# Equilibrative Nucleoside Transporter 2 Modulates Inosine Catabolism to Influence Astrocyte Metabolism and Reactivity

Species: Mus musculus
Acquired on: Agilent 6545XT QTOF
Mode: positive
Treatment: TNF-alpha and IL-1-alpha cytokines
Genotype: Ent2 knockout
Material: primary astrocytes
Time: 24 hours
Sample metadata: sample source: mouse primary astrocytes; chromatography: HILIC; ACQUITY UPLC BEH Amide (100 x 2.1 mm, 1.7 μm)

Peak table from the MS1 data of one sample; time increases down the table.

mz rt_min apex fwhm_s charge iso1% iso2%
234.917 14.68 3.5e2 4 - - -
372.829 14.68 2.7e2 5 - - -
399.346 14.69 2.5e2 3 - - -
421.328 14.70 3.0e2 6 - - -
99.978 14.70 2.4e2 4 - - -
139.075 14.72 3.4e2 7 - - -
82.914 14.72 3.0e2 8 - - -
82.065 14.73 4.4e2 10 - - -
263.145 14.73 3.0e2 5 - - -
109.101 14.74 4.3e2 8 - - -
152.070 14.74 3.5e2 6 - - -
241.002 14.74 2.9e2 7 - - -
139.094 14.77 3.1e2 12 - - -
77.038 14.79 4.3e2 12 - - -
110.071 14.80 3.8e2 30 - - -
162.899 14.80 3.7e2 6 - - -
393.285 14.81 2.7e2 6 - - -
105.954 14.82 3.9e2 39 - - -
70.066 14.82 3.0e2 7 - - -
234.917 14.83 2.9e2 3 - - -
288.288 14.84 3.5e2 6 - - -
81.913 14.84 3.3e2 27 - - -
93.070 14.84 3.3e2 4 - - -
121.101 14.86 3.6e2 24 - - -
82.065 14.87 3.2e2 12 - - -
399.347 14.87 2.6e2 4 - - -
162.899 14.89 3.2e2 11 - - -
113.060 14.91 4.3e2 61 - - -
82.914 14.91 3.1e2 5 - - -
125.071 14.92 3.7e2 57 - - -
149.024 14.94 4.3e2 34 - - -
146.926 14.94 4.0e2 19 - - -
372.829 14.94 3.2e2 12 - - -
112.095 14.94 3.3e2 11 - - -
101.060 14.95 4.3e2 6 - - -
115.076 14.97 3.7e2 9 - - -
169.085 14.97 2.9e2 8 - - -
152.070 14.99 3.8e2 6 - - -
97.065 15.00 7.6e2 33 - - -
104.071 15.00 3.8e2 11 - - -
99.973 15.01 3.3e2 3 - - -
174.160 15.03 3.3e2 9 - - -
109.100 15.03 3.3e2 7 - - -
234.917 15.03 3.2e2 4 - - -
77.038 15.03 3.1e2 4 - - -
82.914 15.04 2.6e2 3 - - -
393.285 15.06 2.5e2 4 - - -
126.021 15.08 4.1e2 48 - - -
124.086 15.10 4.5e2 35 - - -
82.065 15.11 3.8e2 7 - - -
372.829 15.14 3.0e2 10 - - -
99.973 15.15 3.6e2 12 - - -
153.138 15.17 4.5e2 13 - - -
115.076 15.17 3.7e2 12 - - -
77.038 15.18 2.7e2 9 - - -
91.054 15.19 3.1e2 7 - - -
222.112 15.22 4.0e2 50 - - -
124.076 15.22 3.8e2 3 - - -
101.060 15.23 3.6e2 9 - - -
152.070 15.23 3.6e2 14 - - -
393.285 15.25 3.1e2 6 - - -
263.145 15.26 4.1e2 33 - - -
84.996 15.27 2.6e2 2 - - -
391.284 15.28 2.4e2 5 - - -
81.913 15.31 3.5e2 3 - - -
78.956 15.32 3.4e2 7 - - -
149.023 15.32 3.1e2 6 - - -
162.899 15.32 2.9e2 3 - - -
139.095 15.32 2.7e2 7 - - -
234.917 15.33 3.2e2 6 - - -
74.096 15.33 2.5e2 3 - - -
112.095 15.34 3.3e2 6 - - -
109.064 15.34 3.3e2 7 - - -
122.096 15.34 3.2e2 22 - - -
82.065 15.35 3.7e2 13 - - -
84.996 15.35 2.7e2 2 - - -
247.002 15.36 2.4e2 5 - - -
70.066 15.38 2.5e2 4 - - -
174.160 15.40 3.6e2 16 - - -
109.101 15.40 3.1e2 7 - - -
104.071 15.42 3.5e2 3 - - -
124.086 15.42 3.3e2 16 - - -
169.085 15.43 3.3e2 11 - - -
149.024 15.43 3.1e2 7 - - -
101.060 15.44 3.1e2 4 - - -
146.926 15.45 2.9e2 5 - - -
124.076 15.46 4.0e2 4 - - -
96.080 15.46 3.8e2 6 - - -
99.977 15.48 4.5e2 13 - - -
82.914 15.48 3.0e2 10 - - -
93.070 15.49 3.0e2 4 - - -
112.095 15.49 3.0e2 26 - - -
105.954 15.50 3.5e2 16 - - -
174.160 15.51 3.8e2 7 - - -
82.065 15.53 4.0e2 7 - - -
81.913 15.53 3.3e2 13 - - -
393.286 15.55 3.3e2 10 - - -
288.288 15.56 2.9e2 8 - - -
93.070 15.57 3.4e2 4 - - -
139.075 15.58 3.1e2 7 - - -
149.023 15.58 3.4e2 5 - - -
121.101 15.58 3.4e2 8 - - -
117.110 15.59 3.4e2 9 - - -
234.917 15.59 3.1e2 3 - - -
109.101 15.60 3.3e2 4 - - -
91.054 15.61 3.4e2 11 - - -
74.096 15.61 3.1e2 5 - - -
126.021 15.63 3.9e2 22 - - -
421.328 15.63 2.4e2 4 - - -
139.095 15.64 3.4e2 16 - - -
146.926 15.64 2.8e2 8 - - -
174.160 15.64 2.5e2 3 - - -
77.038 15.68 3.8e2 18 - - -
123.055 15.68 3.3e2 4 - - -
149.023 15.69 3.6e2 4 - - -
222.113 15.72 3.3e2 22 - - -
122.096 15.74 2.8e2 4 - - -
96.080 15.75 3.8e2 16 - - -
70.065 15.75 3.0e2 4 - - -
149.023 15.77 3.3e2 11 - - -
109.100 15.77 2.7e2 5 - - -
234.917 15.77 2.5e2 7 - - -
153.138 15.78 4.6e2 17 - - -
82.914 15.78 2.8e2 4 - - -
121.101 15.79 3.9e2 10 - - -
288.288 15.79 3.6e2 10 - - -
93.070 15.80 4.1e2 5 - - -
162.898 15.81 3.1e2 14 - - -
82.065 15.82 3.9e2 16 - - -
122.096 15.83 2.9e2 5 - - -
399.347 15.83 2.8e2 7 - - -
79.054 15.83 3.0e2 5 - - -
77.038 15.85 3.2e2 3 - - -
105.954 15.86 3.3e2 17 - - -
102.968 15.86 2.8e2 6 - - -
124.076 15.88 5.0e2 4 - - -
124.086 15.88 3.3e2 15 - - -
125.071 15.88 3.8e2 19 - - -
162.899 15.90 3.1e2 3 - - -
78.955 15.91 2.7e2 2 - - -
118.122 15.92 2.5e2 4 - - -
234.917 15.94 2.7e2 8 - - -
